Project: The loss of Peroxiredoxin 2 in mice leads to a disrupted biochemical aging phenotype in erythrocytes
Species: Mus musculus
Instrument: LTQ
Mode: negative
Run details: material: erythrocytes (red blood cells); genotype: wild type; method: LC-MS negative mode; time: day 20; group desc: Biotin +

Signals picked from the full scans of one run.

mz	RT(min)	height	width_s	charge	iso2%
630.9	1.11	1.8e3	3	-	-
274.1	1.11	1.3e3	5	-	-
167.1	1.12	6.5e3	4	-	-
196.2	1.12	4.9e3	4	-	-
338.1	1.12	4.0e3	4	1	23
302.2	1.12	3.6e3	4	-	-
235.0	1.12	2.6e3	5	-	-
631.1	1.12	2.6e3	3	1	21
148.2	1.12	5.5e3	5	-	-
325.2	1.12	3.6e3	4	1	-
250.9	1.12	3.1e3	3	-	-
423.1	1.12	2.3e3	2	1	-
341.2	1.12	2.1e3	4	1	-
246.5	1.12	2.0e3	2	-	-
320.6	1.12	1.5e3	6	-	-
234.2	1.12	1.3e3	3	-	-
258.3	1.12	1.3e3	2	-	-
244.7	1.17	2.5e3	2	-	-
203.0	1.17	2.1e3	6	-	-
360.0	1.17	2.0e3	2	-	-
245.8	1.18	1.4e3	4	-	-
378.2	1.20	2.4e3	4	-	-
181.0	1.22	5.7e3	2	-	-
219.0	1.22	4.7e3	4	-	-
293.1	1.22	3.0e3	2	-	-
271.2	1.22	2.3e3	4	-	-
309.2	1.22	1.3e3	2	-	-
330.6	1.22	2.1e3	5	-	-
244.4	1.22	1.4e3	4	-	-
282.6	1.24	2.8e3	5	-	-
328.5	1.24	1.5e3	2	-	-
245.0	1.25	1.8e3	3	-	-
252.8	1.25	1.8e3	2	-	-
566.2	1.26	2.8e3	3	1	-
286.7	1.26	1.7e3	5	-	-
326.1	1.27	3.7e3	2	-	-
442.3	1.27	1.4e3	3	-	-
229.9	1.28	1.4e4	2	-	-
214.1	1.28	6.6e3	3	-	-
355.1	1.28	2.7e3	2	-	-
359.1	1.28	1.9e3	2	-	-
252.0	1.28	1.7e3	2	-	-
264.2	1.28	1.4e3	7	-	-
268.0	1.28	1.3e3	3	-	-
202.2	1.31	1.5e3	5	-	-
540.1	1.32	4.3e3	2	-	-
679.5	1.32	2.7e3	3	-	-
699.1	1.32	2.0e3	4	-	-
126.2	1.32	1.7e3	12	-	-
683.9	1.32	3.1e3	2	1	-
699.8	1.32	3.1e3	2	-	-
692.1	1.32	2.7e3	2	-	-
274.2	1.34	1.1e4	2	1	7
224.2	1.34	6.2e3	2	-	-
330.6	1.35	1.7e3	6	-	-
328.2	1.35	2.3e3	4	-	-
122.3	1.36	1.5e4	6	-	-
664.2	1.36	1.9e3	3	-	-
309.1	1.36	1.7e3	2	-	-
220.2	1.36	1.6e3	6	-	-
466.0	1.37	3.4e3	2	-	-
375.2	1.37	1.8e3	2	-	-
312.7	1.37	1.4e3	3	-	-
407.1	1.38	7.1e3	2	1	14
244.8	1.38	2.8e3	4	-	-
222.8	1.38	1.0e4	2	-	-
372.8	1.40	2.3e3	4	-	-
670.1	1.40	1.4e3	2	-	-
216.9	1.41	4.4e3	4	-	-
193.0	1.41	2.9e3	2	-	-
420.2	1.41	1.7e3	2	-	-
194.1	1.41	9.3e3	3	-	-
267.0	1.41	6.9e3	3	-	-
402.3	1.41	2.8e3	2	1	-
233.1	1.41	2.1e3	3	-	-
246.0	1.41	2.1e3	2	-	-
376.2	1.41	1.7e3	2	-	-
289.1	1.41	1.6e3	4	-	-
204.4	1.41	1.4e3	4	-	-
130.2	1.42	6.8e3	3	-	-
178.3	1.42	6.0e3	3	-	-
445.2	1.42	1.4e3	3	1	-
235.0	1.43	1.4e3	5	-	-
207.0	1.44	2.6e3	4	-	-
270.2	1.44	2.5e3	3	-	-
330.5	1.44	1.5e3	3	-	-
308.2	1.44	1.3e3	2	-	-
377.0	1.44	1.3e4	1	1	11
285.3	1.44	1.9e3	4	-	-
337.3	1.44	1.4e3	3	-	-
328.8	1.45	1.5e3	9	-	-
309.1	1.46	1.4e3	4	-	-
261.1	1.47	1.8e3	12	-	-
246.9	1.47	1.4e3	11	-	-
372.9	1.48	1.9e3	5	-	-
251.0	1.49	1.4e3	10	-	-
267.1	1.50	1.1e4	2	1	-
316.5	1.50	2.6e3	10	-	-
300.9	1.50	2.4e3	7	-	-
174.2	1.50	1.7e3	4	-	-
